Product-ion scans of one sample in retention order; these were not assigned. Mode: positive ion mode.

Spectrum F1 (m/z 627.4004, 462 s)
Abundant [> 30 %]: 627.400
Low abundance [≤ 10 %]: 87.046 104.044 117.091 157.101 169.063 214.045 295.206 301.140 304.257 323.192 348.286 349.290 419.226 598.392 598.898 625.164 625.398

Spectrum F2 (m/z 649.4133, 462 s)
Abundant [> 30 %]: 649.414
Low abundance [≤ 10 %]: 188.107 321.238 322.237 322.282 335.254 348.289 380.247 405.211 463.088 512.803 581.348 587.390 591.405 591.716 613.403 620.403 647.440

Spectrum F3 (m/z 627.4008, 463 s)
Abundant [> 30 %]: 627.401
Low abundance [≤ 10 %]: 108.086 117.090 173.083 245.822 303.137 313.203 317.179 331.221 348.292 419.229 447.297 554.732 593.355 598.394 598.899 599.910 625.405

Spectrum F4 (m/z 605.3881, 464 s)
Abundant [> 30 %]: 605.387
Low abundance [≤ 10 %]: 103.039 157.121 233.174 277.104 301.145 317.168 332.186 355.208 375.199 389.863 428.772 433.234 547.687 558.131 576.385 576.878 603.370

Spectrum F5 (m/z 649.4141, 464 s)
Abundant [> 30 %]: 649.416
Low abundance [≤ 10 %]: 110.060 115.077 203.090 331.213 342.850 347.170 360.942 382.662 391.171 500.489 525.854 556.367 602.478 616.392 647.274 647.414 647.449

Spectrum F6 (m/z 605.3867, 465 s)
Abundant [> 30 %]: 605.387
Low abundance [≤ 10 %]: 87.045 157.125 165.090 201.075 215.151 234.175 252.146 323.872 362.727 371.244 375.196 433.239 505.321 569.379 576.890 577.369 602.068

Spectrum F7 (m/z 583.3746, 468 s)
Abundant [> 30 %]: 583.372
Low abundance [≤ 10 %]: 131.072 203.085 224.983 327.226 372.250 387.222 389.250 390.220 422.742 425.243 481.701 528.361 550.050 554.374 554.866 580.355 581.397

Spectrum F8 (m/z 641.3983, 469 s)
Abundant [> 30 %]: 605.389 605.881 606.390 641.396
Less abundant [10–30 %]: 98.097 101.081 177.092 191.006 327.228 329.243 390.849 392.861 516.334 618.866 638.886 639.408
Low abundance [≤ 10 %]: 175.113 343.222

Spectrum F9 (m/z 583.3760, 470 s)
Abundant [> 30 %]: 583.375
Low abundance [≤ 10 %]: 79.066 117.092 151.031 256.063 301.144 305.246 370.913 376.802 429.238 516.361 526.352 541.515 554.869 555.378 556.452 580.357 581.348

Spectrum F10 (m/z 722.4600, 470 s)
Abundant [> 30 %]: 722.460
Low abundance [≤ 10 %]: 79.073 103.039 186.125 268.821 319.137 347.100 406.303 437.228 478.191 536.710 551.324 564.311 651.931 662.450 693.460 693.957 701.901

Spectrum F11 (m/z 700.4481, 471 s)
Abundant [> 30 %]: 700.446
Low abundance [≤ 10 %]: 99.082 115.073 117.091 134.086 175.135 226.948 233.179 327.236 340.223 373.248 445.283 635.730 640.752 664.439 670.919 671.441 673.280

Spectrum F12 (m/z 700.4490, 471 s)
Abundant [> 30 %]: 700.446
Less abundant [10–30 %]: 671.445
Low abundance [≤ 10 %]: 87.047 103.037 117.090 175.131 175.161 210.091 226.952 327.230 328.230 373.234 423.294 435.341 507.277 622.834 672.447 681.401

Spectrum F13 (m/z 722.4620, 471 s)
Abundant [> 30 %]: 722.461
Low abundance [≤ 10 %]: 164.925 180.085 197.118 279.911 327.226 371.218 372.229 373.235 407.227 521.378 542.797 667.409 688.436 689.429 690.420 693.452 693.964

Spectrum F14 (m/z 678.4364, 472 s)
Abundant [> 30 %]: 678.436
Low abundance [≤ 10 %]: 103.038 108.092 117.092 133.089 175.130 213.075 313.197 347.166 351.251 363.291 405.232 463.246 572.030 606.408 642.415 642.916 649.430

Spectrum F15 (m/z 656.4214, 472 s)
Abundant [> 30 %]: 656.420
Low abundance [≤ 10 %]: 97.066 108.091 137.103 205.147 233.176 327.226 331.222 361.186 378.330 379.113 397.024 496.012 549.421 620.402 620.905 627.425 627.920

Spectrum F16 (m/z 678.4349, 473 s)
Abundant [> 30 %]: 678.434
Low abundance [≤ 10 %]: 99.084 108.086 177.110 347.166 351.252 378.343 387.198 405.217 406.206 463.250 555.860 611.307 621.387 649.431 649.931 650.428 675.116

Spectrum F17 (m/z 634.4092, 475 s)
Abundant [> 30 %]: 634.406
Low abundance [≤ 10 %]: 108.087 117.088 157.133 241.169 300.883 301.137 305.143 317.158 327.225 328.226 375.193 491.271 549.348 558.492 579.374 605.405 605.899

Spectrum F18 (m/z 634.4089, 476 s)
Abundant [> 30 %]: 634.408
Low abundance [≤ 10 %]: 81.069 103.043 108.086 115.073 175.133 197.123 233.174 273.926 300.890 302.136 305.239 371.245 375.197 433.240 549.327 605.410 605.912

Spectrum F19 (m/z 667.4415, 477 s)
Abundant [> 30 %]: 103.040 131.078 149.138 194.106 279.103 289.128 304.904 375.236 403.714 611.376 634.400 634.907 635.405 637.369 663.914 664.401 664.904 665.445

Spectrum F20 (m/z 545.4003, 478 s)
Abundant [> 30 %]: 545.401
Less abundant [10–30 %]: 151.075 258.115
Low abundance [≤ 10 %]: 117.087 121.087 130.976 235.144 282.067 289.998 294.091 344.109 351.262 353.794 357.192 397.864 404.329 451.233 535.650

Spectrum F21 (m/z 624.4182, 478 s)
Abundant [> 30 %]: 622.028
Low abundance [≤ 10 %]: 99.084 175.134 292.233 393.970 413.974 415.977 433.240 434.236 475.999 477.989 491.284 540.004 549.324 554.889 590.384 590.886 607.368

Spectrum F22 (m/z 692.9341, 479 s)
Abundant [> 30 %]: 656.414 692.939
Less abundant [10–30 %]: 93.071 95.086 161.080 231.068 282.270 321.208 329.196 351.252 373.244 548.024 560.821 628.409 636.097 656.932 657.432 657.913

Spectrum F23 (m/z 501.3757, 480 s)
Abundant [> 30 %]: 501.372
Less abundant [10–30 %]: 143.176 226.956 350.199
Low abundance [≤ 10 %]: 119.089 174.039 200.104 222.082 235.119 269.039 334.341 335.189 343.240 363.166 363.208 465.435 498.285 499.387

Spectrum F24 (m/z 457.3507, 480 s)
Abundant [> 30 %]: 457.348
Less abundant [10–30 %]: 132.077 177.060 177.163 205.135 295.153 348.059
Low abundance [≤ 10 %]: 133.098 139.119 159.116 175.150 200.929 201.132 246.131 319.259 342.890 353.376 455.335

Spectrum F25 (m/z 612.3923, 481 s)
Abundant [> 30 %]: 612.394
Low abundance [≤ 10 %]: 137.137 173.080 186.122 305.244 305.918 312.870 343.227 389.212 526.424 533.329 552.019 554.367 561.452 574.166 583.388 583.897 601.907

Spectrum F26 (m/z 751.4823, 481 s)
Abundant [> 30 %]: 751.481
Low abundance [≤ 10 %]: 101.099 117.092 203.164 224.107 224.164 244.158 291.211 292.247 321.740 327.686 593.848 603.405 609.274 664.456 680.447 702.749 715.469

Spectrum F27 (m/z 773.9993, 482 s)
Abundant [> 30 %]: 773.995
Less abundant [10–30 %]: 744.485
Low abundance [≤ 10 %]: 103.041 108.085 109.103 117.091 121.102 177.163 215.151 233.180 273.187 310.228 313.985 360.259 363.158 379.899 458.880 736.946

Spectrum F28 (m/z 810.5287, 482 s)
Abundant [> 30 %]: 810.535
Less abundant [10–30 %]: 221.064 274.160 319.196 479.792 641.436 685.388 773.479 807.195 808.970
Low abundance [≤ 10 %]: 119.091 158.962 330.196 332.410 389.251 551.501 554.165 677.526

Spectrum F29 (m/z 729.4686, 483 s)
Abundant [> 30 %]: 729.468
Low abundance [≤ 10 %]: 103.043 108.086 117.092 121.087 157.123 186.125 189.016 209.126 213.106 296.141 325.215 363.208 373.225 688.170 700.460 700.966 701.463

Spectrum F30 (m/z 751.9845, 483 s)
Abundant [> 30 %]: 751.982
Low abundance [≤ 10 %]: 117.091 137.107 289.233 327.225 380.736 387.243 389.252 418.909 447.295 493.266 563.371 564.395 631.616 722.990 723.506 726.424 749.062

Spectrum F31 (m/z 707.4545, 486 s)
Abundant [> 30 %]: 707.454
Low abundance [≤ 10 %]: 79.063 117.091 139.111 253.951 255.156 298.979 331.211 389.249 405.206 521.285 586.405 678.450 678.957 679.456 679.958 704.440 705.481

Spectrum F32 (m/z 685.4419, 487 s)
Abundant [> 30 %]: 685.442
Low abundance [≤ 10 %]: 108.089 172.091 175.166 233.178 245.102 325.225 326.220 331.207 361.187 419.220 477.262 656.438 656.935 657.442 657.556 669.246 670.959

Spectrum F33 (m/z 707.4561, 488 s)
Abundant [> 30 %]: 707.453
Low abundance [≤ 10 %]: 97.029 108.088 123.119 135.117 137.109 298.200 313.192 319.273 347.162 380.216 388.243 389.249 463.252 505.335 674.440 678.453 679.478

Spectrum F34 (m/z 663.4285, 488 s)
Abundant [> 30 %]: 663.428
Low abundance [≤ 10 %]: 83.086 87.046 115.074 117.091 143.079 175.135 325.215 326.216 491.283 492.288 607.656 625.425 634.432 634.928 635.430 635.917 661.743

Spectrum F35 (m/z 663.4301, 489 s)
Abundant [> 30 %]: 663.429
Low abundance [≤ 10 %]: 87.045 103.041 108.087 117.093 175.131 177.119 194.112 317.166 318.156 318.234 321.188 325.218 375.201 600.216 634.423 634.928 635.932

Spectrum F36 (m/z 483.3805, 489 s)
Abundant [> 30 %]: 483.380
Less abundant [10–30 %]: 124.060 187.043 240.924 313.176 321.287 425.178 481.368
Low abundance [≤ 10 %]: 143.086 196.953 222.907 223.111 230.243 231.915 273.131 279.216 305.227 437.161

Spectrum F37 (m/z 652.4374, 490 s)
Abundant [> 30 %]: 103.037 117.090 175.129 371.249 375.202 389.259 433.241 434.246 491.280 547.294 583.889 607.371
Less abundant [10–30 %]: 144.070 149.000 186.122 299.155 373.226 619.400

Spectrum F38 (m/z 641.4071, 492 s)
Abundant [> 30 %]: 641.408
Less abundant [10–30 %]: 117.091 581.703 612.899
Low abundance [≤ 10 %]: 87.042 115.069 288.976 301.134 301.980 331.170 389.209 581.377 586.048 595.493 612.403 613.407 621.368 634.738

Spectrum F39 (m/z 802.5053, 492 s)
Abundant [> 30 %]: 802.503
Less abundant [10–30 %]: 117.087 773.496
Low abundance [≤ 10 %]: 103.035 140.987 175.132 177.111 186.125 230.044 247.133 324.673 362.850 366.175 429.270 492.279 604.388 628.244 799.486

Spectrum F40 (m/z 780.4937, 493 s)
Abundant [> 30 %]: 780.491
Less abundant [10–30 %]: 751.480
Low abundance [≤ 10 %]: 108.080 115.071 117.109 133.083 151.073 226.948 278.903 388.242 435.215 537.337 538.213 586.364 608.790 663.423 684.067 763.484

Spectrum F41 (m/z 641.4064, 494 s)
Abundant [> 30 %]: 641.407
Low abundance [≤ 10 %]: 96.061 107.084 117.091 149.134 379.216 389.205 504.290 507.310 526.878 554.879 563.336 565.333 612.402 612.903 613.407 613.885 623.329

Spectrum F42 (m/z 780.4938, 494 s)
Abundant [> 30 %]: 780.492
Low abundance [≤ 10 %]: 89.058 117.089 147.107 233.169 377.214 505.324 551.298 574.401 620.614 624.106 725.417 751.488 751.546 752.003 752.458 773.492 777.495

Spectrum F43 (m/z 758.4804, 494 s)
Abundant [> 30 %]: 758.478
Low abundance [≤ 10 %]: 87.044 108.084 115.073 158.069 162.991 175.130 215.137 217.118 235.113 276.865 360.881 505.320 507.268 724.122 725.941 729.470 755.443

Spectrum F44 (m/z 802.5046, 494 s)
Abundant [> 30 %]: 802.506
Less abundant [10–30 %]: 117.091
Low abundance [≤ 10 %]: 97.063 110.069 157.104 164.925 175.133 184.064 255.096 325.206 383.101 389.239 447.279 482.192 552.490 563.765 774.016 794.331

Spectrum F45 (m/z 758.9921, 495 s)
Abundant [> 30 %]: 758.992
Low abundance [≤ 10 %]: 87.045 99.080 108.085 117.088 151.151 157.124 166.130 169.100 186.126 255.062 391.191 591.381 729.492 729.983 757.093 757.386 757.487

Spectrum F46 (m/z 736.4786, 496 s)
Abundant [> 30 %]: 736.477
Low abundance [≤ 10 %]: 81.067 87.041 103.040 108.087 115.078 117.090 166.086 166.130 175.130 213.037 233.183 447.296 485.393 617.804 668.414 702.450 707.973

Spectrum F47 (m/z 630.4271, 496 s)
Abundant [> 30 %]: 99.084 117.054 164.928 255.158 285.080 302.179 345.206 371.202 382.224 429.279 446.290 447.250 460.811 505.340 507.313 564.336 571.702 621.394

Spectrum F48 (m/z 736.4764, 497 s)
Abundant [> 30 %]: 736.476
Low abundance [≤ 10 %]: 108.084 117.093 175.133 215.146 215.169 233.176 265.115 347.165 355.258 405.212 463.255 466.280 635.378 679.447 707.471 707.967 708.470

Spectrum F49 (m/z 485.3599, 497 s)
Abundant [> 30 %]: 485.358
Less abundant [10–30 %]: 176.133 483.373
Low abundance [≤ 10 %]: 82.947 111.084 135.122 151.153 159.208 161.092 205.072 209.074 283.183 291.136 298.076 315.195 339.288 371.161 382.826

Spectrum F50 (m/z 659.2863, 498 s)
Abundant [> 30 %]: 659.288
Less abundant [10–30 %]: 240.922 339.289 656.441 656.943
Low abundance [≤ 10 %]: 99.078 131.070 205.104 276.129 302.175 323.693 331.262 340.265 391.168 523.664 584.891 601.385 657.451

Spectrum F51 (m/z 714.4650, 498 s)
Abundant [> 30 %]: 714.463
Low abundance [≤ 10 %]: 87.044 103.038 108.086 108.100 117.090 119.078 175.136 177.108 187.151 441.339 454.241 491.700 685.462 685.970 711.420 712.413 712.446

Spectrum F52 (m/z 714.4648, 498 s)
Abundant [> 30 %]: 714.463
Low abundance [≤ 10 %]: 99.084 103.037 108.086 117.091 157.121 161.087 175.137 358.762 373.236 419.232 655.733 660.884 685.462 686.449 686.975 711.417 712.438

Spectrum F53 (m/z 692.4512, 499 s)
Abundant [> 30 %]: 692.447
Low abundance [≤ 10 %]: 79.054 108.084 115.075 175.135 233.177 313.140 331.204 339.285 367.174 433.260 554.952 632.447 635.318 663.448 663.952 664.448 666.405

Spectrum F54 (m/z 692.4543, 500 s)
Abundant [> 30 %]: 692.453
Low abundance [≤ 10 %]: 115.074 117.091 175.132 186.120 253.164 329.190 380.865 389.251 410.732 433.243 447.303 491.287 491.358 494.828 646.443 663.453 663.945

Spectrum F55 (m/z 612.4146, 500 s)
Abundant [> 30 %]: 612.416
Low abundance [≤ 10 %]: 81.041 99.081 197.124 240.915 295.188 301.142 332.263 343.223 389.251 398.829 429.807 447.301 525.321 554.687 556.699 557.035 585.807

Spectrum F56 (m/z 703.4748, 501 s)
Abundant [> 30 %]: 117.091 144.101 147.065 158.967 389.259 419.223 505.343 535.297 536.311 593.351 628.400 645.094 659.294 660.292 699.940 700.432 700.932 701.427

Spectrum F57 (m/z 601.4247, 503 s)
Abundant [> 30 %]: 108.088 131.094 144.078 197.121 301.215 302.217 313.199 329.188 343.221 345.234 394.682 447.295 487.314 505.339 563.377 596.099 599.423
Less abundant [10–30 %]: 157.130

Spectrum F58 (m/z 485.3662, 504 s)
Abundant [> 30 %]: 485.365
Low abundance [≤ 10 %]: 139.038 158.031 173.020 175.079 187.075 213.847 256.237 277.163 302.285 313.113 363.439 402.158 447.323 471.412 477.392 482.370 483.375

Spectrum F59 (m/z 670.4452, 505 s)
Abundant [> 30 %]: 670.445
Low abundance [≤ 10 %]: 117.091 215.108 292.184 331.180 343.222 389.223 440.285 447.266 505.339 564.289 610.400 641.440 641.947 642.440 662.775 667.417 668.430

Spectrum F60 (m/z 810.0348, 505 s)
Abundant [> 30 %]: 810.035
Low abundance [≤ 10 %]: 89.060 97.065 117.092 144.076 157.128 258.205 296.178 313.202 325.184 447.296 650.083 665.495 667.538 739.413 780.543 808.445 808.505

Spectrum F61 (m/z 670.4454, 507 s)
Abundant [> 30 %]: 670.447
Low abundance [≤ 10 %]: 117.090 122.046 144.080 177.118 331.215 382.252 389.220 389.262 397.180 463.535 610.260 610.422 611.090 641.450 641.942 667.415 667.465

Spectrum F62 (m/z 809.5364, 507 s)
Abundant [> 30 %]: 809.535
Low abundance [≤ 10 %]: 103.042 117.094 137.114 159.035 175.137 319.138 523.853 528.271 545.357 609.345 613.131 693.478 745.182 758.531 777.555 781.532 805.566

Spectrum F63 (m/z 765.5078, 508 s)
Abundant [> 30 %]: 765.505
Low abundance [≤ 10 %]: 82.036 97.078 103.040 108.089 117.094 157.126 233.178 240.921 244.175 347.174 521.298 579.342 637.381 736.501 736.994 755.479 763.446

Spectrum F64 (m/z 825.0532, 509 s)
Abundant [> 30 %]: 825.057
Less abundant [10–30 %]: 823.533
Low abundance [≤ 10 %]: 81.072 108.082 177.119 186.124 205.152 322.867 364.163 371.242 395.219 496.328 724.957 755.493 756.476 771.538 787.514 816.351

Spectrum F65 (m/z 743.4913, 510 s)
Abundant [> 30 %]: 743.489
Low abundance [≤ 10 %]: 108.087 115.080 117.092 149.057 269.191 285.129 327.225 375.135 389.251 401.276 406.331 593.350 688.119 709.454 714.485 714.997 716.003

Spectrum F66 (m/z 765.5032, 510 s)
Abundant [> 30 %]: 765.502
Low abundance [≤ 10 %]: 113.099 115.078 133.083 157.089 157.124 175.132 179.171 213.010 279.175 330.887 373.251 445.281 463.255 686.877 707.468 737.491 748.121

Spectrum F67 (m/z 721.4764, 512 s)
Abundant [> 30 %]: 721.476
Low abundance [≤ 10 %]: 103.038 108.088 159.137 259.114 317.160 375.205 447.298 491.288 607.375 654.440 664.117 664.391 664.457 692.476 707.177 718.446 719.574

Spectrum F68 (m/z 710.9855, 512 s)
Abundant [> 30 %]: 103.041 117.089 175.132 233.173 375.199 433.240 491.291 505.334 549.327 550.324 641.452 650.096 654.112 665.412 707.467 707.938 707.999 708.454

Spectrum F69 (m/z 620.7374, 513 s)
Abundant [> 30 %]: 540.008 620.737
Less abundant [10–30 %]: 117.092 331.207 393.975 415.977 447.298 453.794 455.990 476.003 477.993 541.007 542.359 558.023 617.420 618.392 618.716 619.049

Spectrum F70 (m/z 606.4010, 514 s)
Abundant [> 30 %]: 606.394
Less abundant [10–30 %]: 83.085 117.092 118.095 121.085 132.987 147.080 327.229 331.212 371.244 409.276 418.138 447.307 505.330 505.829 514.017 566.691 581.370

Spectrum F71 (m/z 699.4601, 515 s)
Abundant [> 30 %]: 699.458
Low abundance [≤ 10 %]: 108.087 117.056 144.087 188.102 205.144 302.145 327.225 389.213 389.253 520.849 639.423 639.777 670.454 671.960 697.013 697.564 697.937

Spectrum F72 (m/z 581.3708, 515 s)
Abundant [> 30 %]: 581.368
Less abundant [10–30 %]: 101.099 103.041 117.094 132.073 175.077 363.157 371.239 445.277 447.294 504.322 550.476 562.375 563.374 567.340 570.344 579.355
Low abundance [≤ 10 %]: 390.261

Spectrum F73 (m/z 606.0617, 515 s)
Abundant [> 30 %]: 606.060
Less abundant [10–30 %]: 117.093 146.103 175.138 301.140 301.215 327.231 366.231 437.230 447.279 551.386 603.437 603.720 604.377
Low abundance [≤ 10 %]: 118.096 371.741 409.272 604.459

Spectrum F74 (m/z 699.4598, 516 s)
Abundant [> 30 %]: 699.458
Low abundance [≤ 10 %]: 87.049 117.088 133.086 301.218 331.185 344.180 371.238 389.256 621.385 633.402 639.759 644.433 661.449 661.944 670.454 670.944 671.447

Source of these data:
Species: Mus musculus
Acquired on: maXis
Run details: time: day after treatment: d8; material: feces; method: C18 reverse phase, positive ESI LC-MS/MS; treatment stage: Post-treatment; treatment: pHMO in drinking water
Tags: Metabolomics
